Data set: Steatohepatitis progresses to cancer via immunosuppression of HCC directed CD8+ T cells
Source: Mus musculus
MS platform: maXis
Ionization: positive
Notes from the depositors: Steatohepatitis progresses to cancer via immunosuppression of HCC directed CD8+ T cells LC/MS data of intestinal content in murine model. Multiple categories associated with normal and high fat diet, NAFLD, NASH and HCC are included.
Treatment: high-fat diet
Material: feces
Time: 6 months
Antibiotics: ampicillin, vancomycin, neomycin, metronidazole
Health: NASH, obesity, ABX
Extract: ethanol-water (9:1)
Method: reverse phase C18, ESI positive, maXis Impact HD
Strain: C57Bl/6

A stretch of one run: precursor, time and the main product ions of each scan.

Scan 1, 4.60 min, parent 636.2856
strong (>30%): 536.2374 634.3184 502.3024
medium (5-30%): 522.3290 520.3177 538.3152 504.3134 505.3158 537.2427 500.2077 267.2084 542.2522 379.2946 349.2922 251.1807 537.1844 236.1609 491.2508 538.2393 126.0234 215.1794 556.3266 540.2979 543.2589 146.1044 554.2373 539.2397 555.2499 634.2238 159.1214 536.2881 633.2988 86.0967 173.7959 265.1284 495.2752

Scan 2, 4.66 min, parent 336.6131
strong (>30%): 160.0425 324.1374 299.2375 174.0578
medium (5-30%): 317.2537 161.0465 191.0844 105.0346 107.0670 128.0536 303.0800 281.2273 308.1084 106.0614 114.0343 162.0422 147.0922 123.1150 217.0728 307.2431 153.0874 175.0893 235.9802 321.0924 124.1177 263.7840 296.1154 115.0210 181.9820 281.0939 98.9736 112.0246 172.0787 175.0612 271.2092 121.0998

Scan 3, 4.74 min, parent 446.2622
strong (>30%): 446.2596
medium (5-30%): 349.2139 303.2073 430.3061 429.3044 150.1303 269.1891 300.1123 201.1740 444.2321 427.2862
weak (<5%): 183.1060 153.0649 304.2047 325.1761 176.0686 239.1667 281.1688 193.0859 193.1179 162.0240 173.1356 427.3278 135.0833 148.0072 152.0679 185.1340 267.1581 91.0523 277.2171 437.7111 139.0734 171.0930 221.1340 252.2081 273.1835

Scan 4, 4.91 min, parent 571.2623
strong (>30%): 471.3063 571.2560 472.3136
medium (5-30%): 553.2383 473.3206 213.1247 490.3155 506.7279 517.2139 569.2422 546.2090 355.1923 535.2321 443.2541 192.8778 342.9844 169.0949 553.2926 554.2462 304.3036 395.2020 438.2773 499.2876 427.2808 460.2888 478.1111 505.2600 550.2478 150.0500 161.0927 361.1657 146.0771 197.1066 261.1011
weak (<5%): 132.0751 256.1551

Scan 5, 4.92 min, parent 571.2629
strong (>30%): 571.2613 471.3032
medium (5-30%): 535.2400 489.3187 437.2775 555.3382 474.3073 99.0772 212.1557 472.3015 470.1687 490.3088 319.1903 448.2749 435.2484 207.0618 408.1599 486.3431 159.0093 213.1160 488.3091 554.3236 79.0540 306.9866 376.2727 520.2953 553.2377 126.0243 248.1352 365.7702 568.2395 322.7714 547.3073 554.2664 158.0271 518.2894

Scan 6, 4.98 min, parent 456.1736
strong (>30%): 433.1588 351.1849 369.1993 451.1690 333.1735 269.1084
medium (5-30%): 287.1162 353.2059 335.1861 273.0970 229.0811 452.1695 390.2257 160.0441 352.1923 288.1197 233.1613 201.0701 293.2078 236.8665 437.2502 163.0467 162.1208 315.2357 193.0539 220.0874 249.1642 381.2173 95.0857 175.1109 235.1691 355.1696 370.2108 199.0594 295.0637 297.1784

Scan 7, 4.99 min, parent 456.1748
strong (>30%): 351.1836 433.1595 451.1683 333.1774
medium (5-30%): 287.1150 454.2242 454.1799 247.0861 110.9816 269.1020 369.1956 352.1885 452.1720 433.1191 81.0707 434.1590 160.0176 335.1925 148.0064 171.0332 115.0569 213.0806 353.2082 160.0440 237.1207 281.1159 297.8867 326.2114 229.0717 251.0946 219.0904 267.1339 352.2610 212.1291 333.0915 367.0579

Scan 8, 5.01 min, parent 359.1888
strong (>30%): 359.1885 277.2167
medium (5-30%): 357.2910 200.1488 121.0942 278.2193 195.1361 300.1347 265.2413 178.0676 270.9441 217.1434 247.1507 155.1086 145.1012 148.0624 275.1729 240.9896 241.1921 270.1975 93.0722 107.0887 138.0511 175.1416 179.1433 182.0928 193.1433 207.1400 303.7313 353.1690 235.1789 340.1637 247.2436 295.1454 316.1591 342.1726

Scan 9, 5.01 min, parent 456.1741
strong (>30%): 351.1880 433.1530 362.2303
medium (5-30%): 369.1949 451.1662 247.0941 269.1021 434.1665 285.1010 333.1731 335.1913 453.1647 331.0864 435.1461 454.2509 415.1480 153.0254 225.1679 229.0783 261.1055 273.0981 315.1603 353.2017 266.2602 123.1228 275.1148 329.6895 268.1030 438.2185 131.0438 173.0973 236.1070 347.2360 424.2594 428.2024 237.1897

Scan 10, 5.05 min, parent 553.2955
strong (>30%): 553.2912 126.0219 457.3328
medium (5-30%): 512.7463 551.3375 544.2678 279.1069 412.0144 523.7619 426.3214 470.3083 149.1032 318.0881 144.0406 267.0761 551.2518 521.2700 226.1376 144.0879 167.1212 367.1899 248.1801 395.2827 479.2364 122.0266 337.2640 251.1025 551.6925 449.2654 481.1550 550.2310 550.3900 93.0699 120.0872 121.0996 322.1651

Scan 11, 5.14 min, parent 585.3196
strong (>30%): 585.3128
medium (5-30%): 526.2410 424.2094 148.0023 299.1383 401.2249 583.3152 200.1040 565.2253 457.2657 441.2858 452.2018 185.0503 316.2274 400.2422 444.1876 532.2191 144.0703 180.0272 452.4465 237.1495 523.3425 435.1465 233.0042 345.1992 465.1459 125.0240 339.1120 402.2313 406.1832 502.5543 583.3823 125.0664 149.9909 367.2089 421.2557

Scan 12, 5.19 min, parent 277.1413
strong (>30%): 277.1402
medium (5-30%): 253.1974 187.1482 270.1040 258.1084 266.1258 275.1900 190.9864 269.1596 201.0516 171.1153 141.9045 111.1151

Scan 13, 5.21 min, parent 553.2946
strong (>30%): 553.2930
medium (5-30%): 331.1946 85.0289 551.3306 144.1014 187.1486
weak (<5%): 229.1640 129.0718 311.2329 130.0867 161.1297 132.0906 538.2532 406.1805 550.3048 126.0230 267.2210 367.1596 337.2615 472.2025 425.2567 211.1453 461.2202 469.3786 165.1554 172.1283 182.1098 191.1057 265.1435 333.1738 145.0695 180.0972 187.1047 217.0490 535.2581 535.7600

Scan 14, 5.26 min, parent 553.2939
strong (>30%): 553.2964
medium (5-30%): 85.0258 135.1196 130.0856 331.1906 551.2980
weak (<5%): 502.3006 159.0632 274.1130 133.0894 520.3046 531.4861 503.0403 175.1501 377.2808 381.3117 448.4178 489.0249 536.2451 312.1144 531.6654 163.1121 183.0609 250.0766 357.2826 160.0445 525.1937 119.0472 129.0909 312.2257 462.2628 141.0713 290.1549 296.1468 305.2255 335.1505

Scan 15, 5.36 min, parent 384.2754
strong (>30%): 384.2810
medium (5-30%): 312.1276 360.2449 330.1543 175.1459 97.1016 377.2047 79.0546 301.1948 81.0690 162.0970 91.0512 255.1909 321.2061 371.1674 95.0817 121.1019 382.1961 151.1151 255.2108 328.0929 135.1164 277.0728 303.0509 94.0719 179.1092 371.2206 262.1494 269.1123 367.2101 368.1641 145.1018 219.1369 363.9391 99.0092 123.1162

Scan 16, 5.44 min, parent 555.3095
strong (>30%): 555.3079
medium (5-30%): 553.2961 189.1647 536.3028 130.0507
weak (<5%): 534.2203 522.3258 430.2638 552.3278 552.2260 91.0538 329.2181 521.2050 199.0831 403.2395 544.1964 552.3799 233.1208 267.0879 493.5368 299.1454 105.0715 246.8319 535.8278 552.4301 293.1894 538.3074 539.2545 541.0087 545.8299 85.0268 85.0666 121.0978 387.1763 421.1463 447.1443

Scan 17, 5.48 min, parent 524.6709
strong (>30%): 160.0426
medium (5-30%): 524.6752 106.0653 333.0854 488.3189 201.1665 259.0737 185.0729 506.3329 122.0310 187.1478 201.0656 208.1057 425.3037 114.0383 147.1219 349.2962 239.1765 296.1479 485.3139 248.1083 199.9931 196.1281 521.3090 259.2106 282.2301 396.2218 142.0343 522.2894 155.1057 179.1455 343.6826
weak (<5%): 161.0440 163.9794 429.3042 118.0652

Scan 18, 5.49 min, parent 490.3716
strong (>30%): 490.3748
medium (5-30%): 85.0282 327.2382 456.2496 488.2722 149.0134 339.2540 469.1834
weak (<5%): 149.1319 214.0985 219.2204 468.3243 234.9906 363.6704 469.8762 109.0976 377.1791 407.2124 473.2946 173.1166 280.0161 285.0636 319.2018 454.3590 488.1900 340.2558 454.1679 194.9898 205.1629 229.0644 474.3161 477.2756 122.0266 133.1010 237.2232 277.1424

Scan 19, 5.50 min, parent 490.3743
strong (>30%): 490.3732
medium (5-30%): 85.0277 219.2149 200.1664 476.2814 253.1138 376.2514 223.1408 387.1716 470.2515 412.7973 147.0458 213.1551 276.1661 458.1571 472.2717 185.0954 351.1117 85.0636 167.1439 316.1916 347.2101 469.3311 157.1072 189.1607 217.1994 251.1969 127.1097 452.1498 149.0243 170.1073 279.2314 306.1169 487.7811 144.0955 175.1455

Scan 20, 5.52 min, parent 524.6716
strong (>30%): 160.0422 524.6726 333.0874
medium (5-30%): 259.0694 213.0670 106.0634 114.0360 201.0681 173.0748 493.1816 217.0601 506.3352 122.0261 175.1534 203.1454 509.2441 423.3447 521.2458 238.1076 265.1284 289.1015 498.9849 412.2881 512.7356 208.1117 344.1740 309.1162 149.1372 228.1161 299.1351 162.1356 218.0273 428.3413 115.0369 197.1420 334.0897

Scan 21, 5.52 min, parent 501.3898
strong (>30%): 501.3940 383.2959 462.2603 333.1080
medium (5-30%): 499.2775 315.2599 335.1718 498.3614 337.2491 440.1524 199.1475 161.1306 481.2880 479.1914 109.0275 173.1336 335.0855 158.0341 133.1026 301.2019 408.2433 85.0666 186.1410 131.0866 132.1005 185.1539 307.0827 323.2666 124.0390 130.0538 161.1099 213.1569 295.1067 334.1958 419.7207 175.1534

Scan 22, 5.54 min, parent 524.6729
strong (>30%): 160.0432 524.6696 333.0863
medium (5-30%): 161.0450 106.0643 488.3127 522.3234 265.1293 425.2954 146.0602 398.1774 191.0776 262.0891 506.3443 377.6909 181.1078 508.3053 109.0664 375.1284 175.0900 390.4816 422.1698 185.1355 479.3483 509.2361 259.0423 289.1901 413.3078 478.1963 163.1121 202.0701 437.3105
weak (<5%): 95.0876 184.0836 203.1766 257.1512

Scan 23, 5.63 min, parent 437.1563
strong (>30%): 160.0439
medium (5-30%): 333.0920 106.0647 201.0688 175.0865 194.0934 192.1104 204.1853 355.2747 417.3275 174.0618 107.0486 173.0727 189.0970 382.1864 161.0462 202.1657 232.1051 181.9819 241.1277 311.0441 252.0817 336.1341 416.3083 417.2291 337.2385 95.0885 217.0679 359.2531 236.0922 420.2552 437.1600 141.1248 189.0673 224.1149 276.0366

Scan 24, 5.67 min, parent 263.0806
strong (>30%): 263.0827
medium (5-30%): 208.0676 223.1212 109.1021 189.0462 191.1040 234.0789

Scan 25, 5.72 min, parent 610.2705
strong (>30%): 587.2542 471.2783 569.2416 489.2872 585.2396 433.3315
medium (5-30%): 588.2664 472.2810 490.2884 398.3163 126.0261 608.2895 607.3135 454.2701 567.2197 608.3781 549.0706 145.0997 453.2582 415.3204 213.1184 435.2379 397.2008 457.2703 469.2620 589.2489 567.7345 586.2375 273.2276 535.3425 607.3839 255.1765 386.3149 554.1925 564.2074 259.1659

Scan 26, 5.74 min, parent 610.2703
strong (>30%): 587.2575 489.2909 471.2776 569.2462 433.3327 415.3107
medium (5-30%): 490.2968 271.2042 472.2850 429.2675 607.3205 608.4283 454.2689 397.3162 480.2691 81.0702 127.1089 436.2668 570.2471 253.1966 585.2324 211.1556 487.2900 325.6955 434.3318 123.1168 593.3566 209.0038 214.1996 551.3375 586.2415 120.0801 410.2819 567.1973 435.2740 453.2650

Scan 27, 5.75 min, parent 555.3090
strong (>30%): 555.3080 455.3127
medium (5-30%): 456.3168 454.3202 473.3329 504.2040 383.4690 553.2913 474.3116 553.2150 531.4825 335.1698 187.1294 259.1693 225.1517 380.1924 498.0306 93.0622 344.1715 456.2739 183.0640 275.2390 300.2301 320.0131 553.2469 360.2006 387.1934 497.2321 517.3596 540.4941 135.1203 277.2118 84.0793 279.2287 331.1459 136.9310

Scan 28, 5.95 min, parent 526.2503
strong (>30%): 197.0811
medium (5-30%): 526.2471 198.0842 237.1133 524.2369 342.1783 373.2325 508.2545 276.1272 151.0789 330.1682 167.0835 182.0554 402.2303
weak (<5%): 160.0540 250.1156 203.1075 413.1987 506.3474 397.3073 169.0827 127.9348 270.1241 285.1502 223.1448 396.2340 205.1234 163.0402 193.0494 215.0687 245.1189 275.1246 327.1975 277.1369 377.1283 401.2346

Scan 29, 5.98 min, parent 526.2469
strong (>30%): 197.0804
medium (5-30%): 235.0999 506.3300 237.1151 276.1257 383.2192 444.1787 123.1170 263.1203 508.2313 125.9343 147.0495 198.0848 413.3116 524.2581 248.0910 472.3568 126.0222 109.1012 245.1320 264.1428 249.0014 319.2449 402.2562 188.0775 374.2142 387.2878 153.0585 245.1104 342.2306 205.0854 208.0650 293.2173 167.0458 207.1451 324.2629

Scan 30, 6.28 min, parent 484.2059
strong (>30%): 461.1832 379.2147 462.1837 479.1887
medium (5-30%): 379.1105 162.0185 351.1803 369.1970 203.1824 333.1727 463.1739 464.2798 251.1039 303.2345 271.1244 463.2005 302.0596 335.1870 305.1880 443.1699 261.0391 247.0905 141.0698 458.1877 353.2031 233.0823 371.0667 372.2549 205.1446 229.0800 459.1741 464.2450 309.1853 341.1741 218.0482 313.2831

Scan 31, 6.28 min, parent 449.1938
strong (>30%): 449.1992
medium (5-30%): 275.1638 122.0216 225.1838 119.0900 368.1020 447.2963 106.0733 137.0976 441.7576 426.2232 428.2844 168.1480 229.1531 147.1196 177.0152 221.1408 446.2835 125.0563 149.0591 164.1533 265.1247 283.1948 325.2176 157.1049 168.0977 201.1668 243.2046 394.2842 126.9389 213.1590 251.0814 327.2483 171.0762 237.0490 412.3619

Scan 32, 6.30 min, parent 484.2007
strong (>30%): 461.1875 397.2259
medium (5-30%): 464.2869 369.1941 313.2693 379.1108 444.1834 462.1812 351.1863 252.1095 398.2312 479.2002 482.3454 443.1903 465.2961 482.2429 180.0138 397.1607 249.1026 431.2847 171.0754 481.2646 379.2131 464.1903 350.3478 138.0437 215.1776 335.1786 353.1918 463.1950 319.1831 466.3752 159.0801 315.0789 412.5017 251.0948

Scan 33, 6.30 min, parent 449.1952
strong (>30%): 449.1950
medium (5-30%): 286.1505 411.2653 117.0741 165.1645 291.2408 195.1379 227.0773 310.2488 131.0876 386.0472 441.1688 314.3289 327.0920 119.0846 318.1735 393.2778
weak (<5%): 194.0486 216.1845 379.2881 278.2474 385.2364 199.0269 295.0848 331.2307 151.1567 191.1443 225.1845 309.2411 363.1619 372.1935 313.1205 330.0551 341.2484 389.2699 412.2929

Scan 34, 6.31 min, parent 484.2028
strong (>30%): 461.1905 379.2186
medium (5-30%): 397.2281 379.1128 351.1870 247.0860 162.0233 297.1343 313.2860 187.0644 353.2006 258.1934 482.2604 416.2400 119.0844 333.1720 116.0803 349.1587 201.1687 232.0004 243.0430 303.1642 370.2555 465.1716 481.9788 339.2740 476.2055 380.1129 399.2426 415.2448 479.1888
weak (<5%): 81.0702 464.2763 481.2107 280.0992 295.0380

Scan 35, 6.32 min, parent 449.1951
strong (>30%): 449.1938
medium (5-30%): 291.2291 275.1272 121.1022 431.2235 355.2396 134.1059 277.2481 287.1980 389.2599 408.8060 432.2472 401.7121 446.2884 285.2061 305.2426 368.1832 159.1159 218.1416 226.1948 447.2972 147.0771 333.2002 237.1699 135.1177 215.0574 221.1172 357.1984 123.0829 133.0304 205.1226 125.0964 85.0623 126.9410 175.1192 175.1490

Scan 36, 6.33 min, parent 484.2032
strong (>30%): 461.1878
medium (5-30%): 479.1989 379.1055 462.2008 397.2230 463.1925 379.2190 247.0856 369.1983 464.2840 321.2415 370.2014 333.1770 354.1811 274.0996 305.2301 247.1240 297.0682 480.2045 232.1463 465.2784 466.2884 138.0275 230.1988 269.0998 303.0864 221.1618 313.1619 162.0200 177.0402 229.0802 408.1947 481.3705 225.1103 421.2097 354.2469

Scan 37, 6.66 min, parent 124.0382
strong (>30%): 124.0378
medium (5-30%): 124.0875 123.9129 123.0358 124.1599
weak (<5%): 124.1325

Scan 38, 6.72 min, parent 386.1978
strong (>30%): 130.0506
medium (5-30%): 384.3053 131.0517 384.2693 131.0852 383.7896 345.1972 321.1016 356.1973 194.0230 152.0224 325.2432 352.0402 139.1073 252.0575 328.0628 240.1426 318.1267 84.0423 308.0460 153.1250 214.1640 363.2566 84.0771 132.0791 305.1635 221.1125 340.2123 370.2757
weak (<5%): 130.0848 245.0870 386.1931 140.9942 130.0242 239.1483 352.3189

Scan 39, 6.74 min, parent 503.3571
strong (>30%): 503.3529 241.1288
medium (5-30%): 170.0922 501.2722 317.1822 206.0893 419.1794 150.1071 501.3131 361.0226 339.1847 447.1784 486.2849 500.2666 229.1508 173.0945 258.1896 197.1347 305.2074 355.2008 468.1613 283.1674 451.2711 126.0159 188.0383 330.0622 496.3028
weak (<5%): 118.0333 305.9981 459.1141 124.0818 157.0275 180.1111 389.2776 454.6850 459.3300

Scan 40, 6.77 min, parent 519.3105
strong (>30%): 264.2692 501.2938 184.0721 252.2699 265.2720
medium (5-30%): 502.2951 519.3172 148.0043 473.2948 126.0167 517.3598 246.1042 371.2833 471.2829 104.1060 220.0251 336.2660 178.0897 282.2769 257.2181 287.2285 154.0338 288.1235 416.2536 458.2118 125.0092 318.2019 517.2976 105.1093 161.0838 116.0725 139.0099 269.2162 433.2006 516.3714 139.0523
